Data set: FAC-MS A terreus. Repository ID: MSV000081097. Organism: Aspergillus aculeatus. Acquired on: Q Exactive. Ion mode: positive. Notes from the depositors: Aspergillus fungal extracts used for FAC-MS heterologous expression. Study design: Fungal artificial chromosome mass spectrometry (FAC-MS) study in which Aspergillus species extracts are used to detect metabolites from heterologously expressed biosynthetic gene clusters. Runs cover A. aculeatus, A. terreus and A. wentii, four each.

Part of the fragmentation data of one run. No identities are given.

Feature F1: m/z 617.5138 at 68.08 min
strong (>30%): 67.055 69.071 79.055 81.071 83.086 93.071 95.086 97.102 109.102 121.101 123.117 135.117 149.133 243.211 261.221 339.290
medium (5-30%): 73.006 105.071 107.086 114.073 119.086 131.086 133.101 137.133 145.102 147.117 148.995 161.132 163.148 173.133 175.149 187.148 292.026 335.257 456.298 525.469

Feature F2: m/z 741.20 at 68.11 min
strong (>30%): 73.048 91.058 149.045 167.056 299.062 359.028
medium (5-30%): 73.008 114.074 221.085 225.043 239.095 281.051 285.010 292.033 300.063 341.018 344.977 360.030
weak (<5%): 56.028 81.070 87.946 95.086 109.102 148.996 202.797 207.805 217.249 237.014 251.745 264.227 282.051 324.986 327.192 415.038 451.755 456.313

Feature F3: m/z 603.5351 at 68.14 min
strong (>30%): 67.055 69.071 81.071 83.086 95.086 97.102 109.102 121.101 135.117
medium (5-30%): 55.055 57.071 71.086 79.055 93.070 107.086 111.081 111.117 123.117 139.112 149.133 151.148 163.148 165.164 247.242 265.253 603.535
weak (<5%): 85.065 85.102 96.089 97.065 99.081 110.105 125.096 137.133 153.128 177.164

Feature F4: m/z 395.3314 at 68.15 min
strong (>30%): 69.071 83.086
medium (5-30%): 57.071 67.055 81.071 109.102 125.133 157.102 185.133 197.133 199.149 211.148 213.164 251.180 253.195 269.191 293.227 307.242 377.320 395.331
weak (<5%): 55.055 70.074 95.086 107.086 121.102 123.117 159.117 171.117 187.149 209.133 223.149 225.165 237.164 252.184 292.030 311.237

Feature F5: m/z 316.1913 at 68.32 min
strong (>30%): 119.086 173.133 201.127
medium (5-30%): 116.071 131.086 145.101 172.088 173.096 174.136 202.131
weak (<5%): 70.066 120.089 183.117

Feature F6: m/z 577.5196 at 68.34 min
strong (>30%): 57.071 67.055 69.071 71.086 81.071 83.086 95.086 97.102 109.102
medium (5-30%): 55.055 79.055 85.102 93.071 107.086 111.117 121.102 123.117 135.117 137.133 149.132 239.237 247.242 265.253 577.519
weak (<5%): 73.006 96.089 114.072 151.148 153.128 165.164 202.795 456.290

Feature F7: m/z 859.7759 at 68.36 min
strong (>30%): 67.055 69.071 71.086 81.071 83.086 95.086 97.102 109.102 121.102 135.117 577.520
medium (5-30%): 79.055 85.102 93.070 107.086 111.117 123.117 137.133 149.133 247.242 265.253 313.274 578.524 603.534
weak (<5%): 111.081 114.073 148.994 151.148 153.128 163.148 165.164 202.797 239.237 292.025 456.286 464.159

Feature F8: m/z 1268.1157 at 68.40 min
strong (>30%): 383.331
medium (5-30%): 247.242 323.128 384.335 391.191
weak (<5%): 95.086 135.117 149.133 161.096 163.149 175.112 335.128 389.175 390.179

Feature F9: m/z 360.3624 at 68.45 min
strong (>30%): 360.362
medium (5-30%): 91.055 268.300
weak (<5%): 58.066 119.086 163.075 173.133 201.128 269.303

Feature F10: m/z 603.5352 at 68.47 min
strong (>30%): 67.055 69.071 81.071 83.086 95.086 97.102 109.102 121.102 135.117
medium (5-30%): 57.071 71.086 79.055 85.102 93.071 107.086 111.081 111.117 123.117 137.133 139.112 149.133 151.148 153.128 163.148 165.164 247.242 265.253 603.536
weak (<5%): 85.066 96.090 97.065 99.081 122.105 125.096 136.120 177.164

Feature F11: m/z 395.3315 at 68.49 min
strong (>30%): 69.071 83.086
medium (5-30%): 57.071 67.055 81.071 95.086 125.133 157.101 159.117 197.133 199.148 211.148 213.164 251.180 253.195 269.190 293.227 377.321 395.331
weak (<5%): 55.055 70.074 107.086 109.102 123.117 145.102 185.133 209.133 223.148 225.164 229.159 237.164 252.183 271.206 307.243 311.237 376.310

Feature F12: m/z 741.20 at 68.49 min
strong (>30%): 73.048 91.058 149.045 281.051 299.062 359.029
medium (5-30%): 167.056 221.084 225.043 239.095 285.010 300.063 341.019 344.976
weak (<5%): 55.055 73.006 109.102 114.072 148.991 148.997 161.132 173.016 173.133 201.128 202.793 282.052 283.031 292.020 292.034 360.030 421.049 456.276 456.303 468.462 494.931 640.160

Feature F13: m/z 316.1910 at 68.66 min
strong (>30%): 119.086 173.133 201.128
medium (5-30%): 116.071 131.086 145.101 173.097 174.136 202.131
weak (<5%): 70.066 120.089 159.081 172.089 174.100 183.117

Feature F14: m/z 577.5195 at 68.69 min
strong (>30%): 57.071 67.055 69.071 71.086 81.071 83.086 95.086 97.102 109.102
medium (5-30%): 55.055 79.055 85.102 93.071 107.086 111.117 121.102 123.117 135.117 137.133 149.133 151.148 239.237 247.243 265.253 577.519
weak (<5%): 85.066 96.090 98.105 99.081 139.112 163.149 165.164 202.795

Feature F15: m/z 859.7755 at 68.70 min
strong (>30%): 67.055 69.071 81.071 83.086 95.086 97.102 109.102 121.102 577.520
medium (5-30%): 71.086 79.055 85.102 93.070 107.086 111.081 111.117 123.117 135.117 137.133 139.112 149.133 151.148 163.149 165.164 247.242 265.253 313.274 578.525 603.535 604.539
weak (<5%): 96.090 97.065 99.081 239.237 339.289 529.500

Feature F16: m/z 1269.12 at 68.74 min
strong (>30%): 383.331 384.335
medium (5-30%): 163.148 247.243
weak (<5%): 95.086 135.117 175.112 323.128 335.128 385.339 391.191

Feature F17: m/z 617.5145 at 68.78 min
strong (>30%): 67.055 81.071 93.071 95.086 109.102 121.102 135.117 337.273 339.290
medium (5-30%): 55.055 57.071 69.071 79.055 83.086 97.102 105.071 107.086 119.086 123.117 133.102 145.101 147.117 149.133 159.117 161.133 163.149 173.133 175.148 177.164 187.149 201.164 243.211 261.222 292.031 335.258 617.514

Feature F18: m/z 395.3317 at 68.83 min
strong (>30%): 69.071 83.086
medium (5-30%): 57.071 70.074 81.071 95.086 109.102 121.101 125.133 157.101 159.117 185.133 197.133 199.149 211.148 213.164 223.149 251.180 253.195 269.191 293.227 307.242 311.237 377.320 395.332
weak (<5%): 67.055 97.102 107.086 123.117 202.798 209.133 225.164 229.159 237.164 252.183 292.032

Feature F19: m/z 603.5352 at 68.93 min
strong (>30%): 67.055 69.071 81.071 83.086 95.086 97.102 109.102 121.102 135.117
medium (5-30%): 55.055 57.071 71.086 79.055 85.102 93.071 97.065 107.086 111.081 111.117 123.117 137.133 139.112 149.133 151.148 163.148 165.164 247.242 265.253 603.535
weak (<5%): 85.065 96.090 99.081 122.105 125.096 153.128 177.164

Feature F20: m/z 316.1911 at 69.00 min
strong (>30%): 119.086 173.133 201.128
medium (5-30%): 131.086 145.101 173.097 174.136 202.131
weak (<5%): 70.066 116.071 120.089 159.081 172.089 183.117

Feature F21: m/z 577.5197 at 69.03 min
strong (>30%): 57.071 67.055 69.071 71.086 81.071 83.086 85.102 95.086 97.102 109.102 121.102
medium (5-30%): 55.055 79.055 93.071 96.089 107.086 111.117 123.117 135.117 137.133 149.133 163.148 239.238 247.242 265.253 577.520
weak (<5%): 53.003 71.050 97.065 110.105 111.081 139.112 151.148 165.164 221.227 299.111

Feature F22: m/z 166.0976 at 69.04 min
strong (>30%): 124.087 166.098
medium (5-30%): 83.061 107.061 125.071 125.083 125.091 148.087
weak (<5%): 59.061 73.066 111.021 149.091

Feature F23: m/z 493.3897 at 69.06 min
strong (>30%): 67.055 81.071 95.086 109.102
medium (5-30%): 55.055 69.071 83.086 91.055 93.071 97.102 107.086 110.105 111.081 111.117 119.086 121.101 135.117 149.133 155.107 173.117 265.253 292.028 456.289
weak (<5%): 57.071 68.058 73.007 79.055 114.071 123.117 125.096 161.132 202.799 217.105 420.903 455.903 493.390

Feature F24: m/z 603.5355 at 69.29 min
strong (>30%): 67.055 69.071 81.071 83.086 95.086 97.102 109.102 121.102 135.117
medium (5-30%): 55.055 57.071 71.086 79.055 85.065 85.102 93.071 96.089 99.081 107.086 111.081 111.117 123.117 137.133 139.112 149.133 151.148 153.128 163.149 165.164 177.164 247.242 265.253 603.535
weak (<5%): 97.065 125.096 292.058

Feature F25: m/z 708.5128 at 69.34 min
strong (>30%): 495.267 551.329
medium (5-30%): 89.060 133.086 184.074 439.204 496.271 552.331 607.392
weak (<5%): 202.800 292.030 456.292

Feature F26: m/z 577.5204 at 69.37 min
strong (>30%): 57.071 67.055 69.071 71.086 81.071 83.086 85.102 95.086 97.102 109.102
medium (5-30%): 55.055 73.007 79.055 89.060 93.071 96.090 105.001 107.086 111.117 114.073 121.102 123.117 133.086 135.117 149.133 173.133 184.074 202.798 247.242 292.023 577.521
weak (<5%): 85.066 183.175 239.237 407.338 456.298

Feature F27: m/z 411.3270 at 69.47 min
strong (>30%): 69.071 83.086 191.107 411.327
medium (5-30%): 57.071 67.055 81.071 93.070 95.086 97.102 107.086 109.102 121.102 123.117 131.086 133.102 135.117 145.101 147.117 149.133 157.101 159.117 161.133 173.096 175.112 187.112 213.164 215.143 241.195 251.180 267.175 269.190 371.163 375.305 393.316 394.319

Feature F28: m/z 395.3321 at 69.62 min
strong (>30%): 69.071 83.086
medium (5-30%): 57.071 81.071 95.086 109.102 125.133 157.101 159.117 185.133 199.148 211.148 213.164 223.148 251.180 253.195 269.190 293.227 311.236 377.321 378.324 395.332
weak (<5%): 55.055 67.055 70.074 107.086 120.996 121.101 123.117 171.117 173.133 197.133 225.164 229.159 307.243 376.308

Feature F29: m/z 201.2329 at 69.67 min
strong (>30%): 128.144
medium (5-30%): 114.957 129.147 137.964 155.975 159.946 173.096 177.956 178.960
weak (<5%): 119.086 131.086 132.967 145.101 156.983 160.950 172.088 173.133 174.993 182.962 201.233

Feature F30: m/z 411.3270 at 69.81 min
strong (>30%): 69.071 83.086 411.326
medium (5-30%): 57.071 67.055 81.071 93.070 95.086 97.102 100.113 107.086 109.102 119.086 123.117 125.133 131.086 133.102 135.117 145.101 147.117 157.101 161.096 161.133 171.117 173.096 173.132 175.112 185.132 187.112 191.107 195.117 251.180 267.175 269.190 375.304 393.315

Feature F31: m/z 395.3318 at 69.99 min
strong (>30%): 69.071 83.086
medium (5-30%): 55.055 57.071 67.055 70.074 81.071 95.086 97.102 109.102 125.133 157.101 159.117 197.133 199.148 211.148 221.961 251.180 253.195 293.227 377.320 395.331
weak (<5%): 71.086 107.086 114.074 120.996 121.101 123.117 147.117 171.117 173.011 213.164 252.183 269.191 307.242 311.237
